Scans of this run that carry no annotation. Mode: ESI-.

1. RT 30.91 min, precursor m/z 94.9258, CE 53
ProductMz:
57.395
Abundance:
100

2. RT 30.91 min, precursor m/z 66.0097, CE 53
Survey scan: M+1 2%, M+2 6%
ProductMz:
66.010
Abundance:
100

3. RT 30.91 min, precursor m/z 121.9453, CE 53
ProductMz:
50.052 61.988 76.952 107.953
Abundance:
8 100 11 10

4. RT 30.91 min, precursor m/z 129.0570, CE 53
ProductMz:
58.357 59.276 64.899 69.745 74.624 82.762
Abundance:
68 66 100 77 94 99

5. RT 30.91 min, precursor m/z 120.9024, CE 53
ProductMz:
76.309 85.586 100.439 104.696 109.952 114.248
Abundance:
95 86 81 76 100 90

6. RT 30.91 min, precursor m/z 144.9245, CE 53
ProductMz:
57.388 78.122 130.209
Abundance:
84 92 100

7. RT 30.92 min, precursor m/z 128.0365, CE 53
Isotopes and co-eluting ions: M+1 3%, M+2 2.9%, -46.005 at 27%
ProductMz:
54.320 85.600 94.272 108.817 119.589
Abundance:
75 82 93 100 92

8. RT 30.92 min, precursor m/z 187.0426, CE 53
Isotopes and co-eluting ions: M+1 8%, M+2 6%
ProductMz:
54.976 115.022 146.913 187.042
Abundance:
42 100 61 94

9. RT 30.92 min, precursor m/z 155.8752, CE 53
ProductMz:
64.391 78.487 79.151 84.965 112.066 143.855
Abundance:
76 80 64 74 83 100

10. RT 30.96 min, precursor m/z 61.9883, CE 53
ProductMz:
61.988
Abundance:
100

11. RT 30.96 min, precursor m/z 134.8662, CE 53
ProductMz:
51.366 56.575 99.927 134.867
Abundance:
35 34 64 100

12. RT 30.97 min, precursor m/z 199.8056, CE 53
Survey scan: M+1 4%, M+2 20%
ProductMz:
50.564 53.155 104.309 175.857 199.806
Abundance:
57 64 79 72 100

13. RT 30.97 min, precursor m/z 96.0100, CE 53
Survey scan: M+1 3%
ProductMz:
50.003 54.958 60.959 68.014
Abundance:
56 53 59 100

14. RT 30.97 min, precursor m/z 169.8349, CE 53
ProductMz:
50.244 50.541 57.637 70.690 121.176 134.867 137.245 145.914
Abundance:
31 39 40 40 43 100 47 42

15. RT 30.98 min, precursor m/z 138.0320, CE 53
ProductMz:
55.703 62.037 74.579 75.417 84.804 91.976 93.515
Abundance:
57 59 66 70 75 100 72

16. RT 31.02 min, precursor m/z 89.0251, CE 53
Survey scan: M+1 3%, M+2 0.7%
ProductMz:
71.014 87.009 89.025
Abundance:
3 3 100

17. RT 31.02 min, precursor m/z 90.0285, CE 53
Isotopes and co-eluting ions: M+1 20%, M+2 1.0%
ProductMz:
56.915 76.007 78.999 90.028
Abundance:
15 17 15 100

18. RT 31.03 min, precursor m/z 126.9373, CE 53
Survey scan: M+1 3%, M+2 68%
ProductMz:
82.947 84.413 96.938 121.069
Abundance:
100 31 37 35

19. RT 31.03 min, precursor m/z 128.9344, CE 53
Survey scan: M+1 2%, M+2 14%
ProductMz:
55.082 56.710 58.091 67.256 91.770 104.695
Abundance:
79 89 85 85 100 87

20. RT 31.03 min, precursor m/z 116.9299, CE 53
ProductMz:
52.173 56.730 98.793 99.224 99.927 110.187 111.777 116.930
Abundance:
14 15 19 19 100 18 19 62

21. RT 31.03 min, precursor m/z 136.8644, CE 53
ProductMz:
92.950 93.036 111.889 136.864
Abundance:
41 51 39 100

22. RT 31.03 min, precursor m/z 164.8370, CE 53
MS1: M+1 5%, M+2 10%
ProductMz:
62.704 78.623 90.243 95.697 101.618 117.502 129.655 148.266
Abundance:
88 83 85 86 100 88 86 92

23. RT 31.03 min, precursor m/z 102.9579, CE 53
ProductMz:
50.973 54.199 62.694 63.964 65.764 91.975
Abundance:
57 76 60 75 68 100

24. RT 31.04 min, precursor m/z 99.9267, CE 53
ProductMz:
52.241 73.498 87.425 99.927
Abundance:
61 63 78 100

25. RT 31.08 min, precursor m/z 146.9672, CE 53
ProductMz:
58.550 61.988 70.525 74.571 86.196 114.154 120.215
Abundance:
3 100 3 3 3 3 3

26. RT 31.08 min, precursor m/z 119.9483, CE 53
ProductMz:
50.023 54.204 59.856 61.988 81.217 113.594 115.080
Abundance:
5 5 5 100 6 6 7

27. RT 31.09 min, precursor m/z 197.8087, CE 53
ProductMz:
77.062 81.118 91.973 123.875 160.844 162.840 197.809
Abundance:
30 30 33 28 35 100 72

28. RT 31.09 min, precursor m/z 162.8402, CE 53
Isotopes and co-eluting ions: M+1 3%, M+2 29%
ProductMz:
91.975 104.873 158.008 158.021 162.841
Abundance:
40 36 42 50 100

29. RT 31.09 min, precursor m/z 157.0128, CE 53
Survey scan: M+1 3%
ProductMz:
57.897 89.025 103.100 147.115
Abundance:
60 100 78 66

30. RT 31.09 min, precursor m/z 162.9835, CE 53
ProductMz:
70.078 75.026 84.970 91.976
Abundance:
82 77 100 78

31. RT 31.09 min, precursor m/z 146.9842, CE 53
ProductMz:
51.304 59.385 60.828 61.988 67.149 78.505 81.224 85.440 118.624 141.055
Abundance:
3 4 3 100 3 4 3 4 3 5

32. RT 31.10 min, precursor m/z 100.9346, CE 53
ProductMz:
54.916 71.361 82.559
Abundance:
79 83 100

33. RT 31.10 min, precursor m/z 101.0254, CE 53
ProductMz:
51.070 61.014 79.953
Abundance:
78 85 100

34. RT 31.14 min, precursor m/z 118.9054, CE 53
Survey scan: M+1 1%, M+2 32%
ProductMz:
73.255 86.496 91.031 95.271 116.160
Abundance:
83 84 93 90 100

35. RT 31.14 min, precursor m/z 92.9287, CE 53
ProductMz:
53.367 61.154 62.707 69.721 70.797 74.293 83.375 91.313 92.929
Abundance:
54 47 66 49 53 50 68 54 100

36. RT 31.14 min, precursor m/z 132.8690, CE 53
ProductMz:
50.540 50.867 57.347 72.915 83.990 88.465 108.692 125.292 132.869
Abundance:
19 21 21 20 20 22 28 22 100

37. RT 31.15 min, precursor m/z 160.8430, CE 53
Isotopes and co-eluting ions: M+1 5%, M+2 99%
ProductMz:
67.354 71.746 80.822 88.365 96.691 116.145 160.843
Abundance:
32 39 40 37 50 42 100

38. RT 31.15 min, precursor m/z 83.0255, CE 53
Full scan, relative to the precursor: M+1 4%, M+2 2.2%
ProductMz:
50.581 61.463 62.874 64.078 68.216 83.026
Abundance:
24 26 26 25 29 100

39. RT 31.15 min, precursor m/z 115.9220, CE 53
ProductMz:
57.301 58.943 62.972 71.300 82.110
Abundance:
91 93 86 92 100

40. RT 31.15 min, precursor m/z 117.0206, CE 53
ProductMz:
73.030 78.683 92.273 99.927 108.409
Abundance:
32 14 18 100 17

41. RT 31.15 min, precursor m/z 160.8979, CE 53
ProductMz:
52.661 66.021 82.778 117.701 132.118
Abundance:
70 90 100 86 95

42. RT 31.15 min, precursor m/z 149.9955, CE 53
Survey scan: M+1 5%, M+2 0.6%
ProductMz:
50.995 51.097 66.048 67.874 74.898 75.699 83.788 127.374
Abundance:
83 70 86 88 78 89 84 100

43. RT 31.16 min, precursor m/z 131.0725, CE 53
ProductMz:
59.707 95.391 105.454 126.334
Abundance:
81 100 91 90

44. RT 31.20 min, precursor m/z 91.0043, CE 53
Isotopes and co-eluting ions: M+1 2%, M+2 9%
ProductMz:
52.130 57.332 62.839 72.310 82.730 88.473
Abundance:
70 70 82 78 79 100

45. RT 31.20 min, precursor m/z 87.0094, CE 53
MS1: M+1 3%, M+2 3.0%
ProductMz:
51.460 75.630 81.075 87.009
Abundance:
55 55 59 100

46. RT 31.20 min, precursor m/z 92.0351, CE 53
ProductMz:
67.324 77.574 92.035
Abundance:
24 24 100

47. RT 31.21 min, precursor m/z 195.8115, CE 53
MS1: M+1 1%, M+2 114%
ProductMz:
51.023 72.888 78.007 89.095 90.013 160.843
Abundance:
27 37 28 29 31 100

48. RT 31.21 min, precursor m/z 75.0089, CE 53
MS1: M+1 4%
ProductMz:
64.073 66.451 71.826 72.076 75.009
Abundance:
53 41 42 50 100

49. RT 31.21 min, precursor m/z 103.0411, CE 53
ProductMz:
50.398 68.681 76.462 89.207 98.756
Abundance:
85 91 97 97 100

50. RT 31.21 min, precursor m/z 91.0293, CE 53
ProductMz:
56.591
Abundance:
100

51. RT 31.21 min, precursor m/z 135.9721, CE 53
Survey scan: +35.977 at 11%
ProductMz:
77.522 80.328 90.429 91.976 130.276
Abundance:
76 78 79 100 82

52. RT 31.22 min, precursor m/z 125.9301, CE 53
ProductMz:
66.940 91.975 97.871 125.930
Abundance:
91 100 89 94

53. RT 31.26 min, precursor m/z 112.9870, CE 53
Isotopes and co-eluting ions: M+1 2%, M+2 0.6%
ProductMz:
51.212 63.758 68.996 75.327 85.957 97.887
Abundance:
14 15 100 16 15 14

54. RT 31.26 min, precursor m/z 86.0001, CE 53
ProductMz:
51.501 55.595 62.966 78.804 81.331 86.000
Abundance:
17 19 18 22 22 100

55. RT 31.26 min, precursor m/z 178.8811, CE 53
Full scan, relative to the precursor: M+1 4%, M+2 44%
ProductMz:
53.508 55.181 57.975 68.699 84.222 96.081 171.789
Abundance:
62 62 100 81 65 89 79

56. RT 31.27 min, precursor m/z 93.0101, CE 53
ProductMz:
50.045 65.014 93.010
Abundance:
53 68 100

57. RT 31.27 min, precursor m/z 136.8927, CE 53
ProductMz:
53.497 56.758 58.597 70.940 73.696 77.717 93.035 130.629
Abundance:
69 60 61 68 72 65 100 68

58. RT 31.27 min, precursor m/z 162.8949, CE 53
ProductMz:
53.814 69.562 70.404 85.343 87.863 88.460 120.256 147.066
Abundance:
70 100 89 86 100 89 88 82

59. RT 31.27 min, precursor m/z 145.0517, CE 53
ProductMz:
50.582 51.814 61.940 106.724 111.412
Abundance:
84 72 86 97 100

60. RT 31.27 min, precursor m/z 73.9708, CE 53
ProductMz:
61.446 68.258
Abundance:
100 97

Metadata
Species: Rattus norvegicus
Acquired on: Thermo Q Exactive Orbitrap
Time: 3 weeks treatment
Health: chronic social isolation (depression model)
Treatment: vehicle (saline)
Material: serum
This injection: chromatography: HILIC; SeQuant ZIC-HILIC (150 x 2.1mm,5um); group: Chronic social isolation
Study: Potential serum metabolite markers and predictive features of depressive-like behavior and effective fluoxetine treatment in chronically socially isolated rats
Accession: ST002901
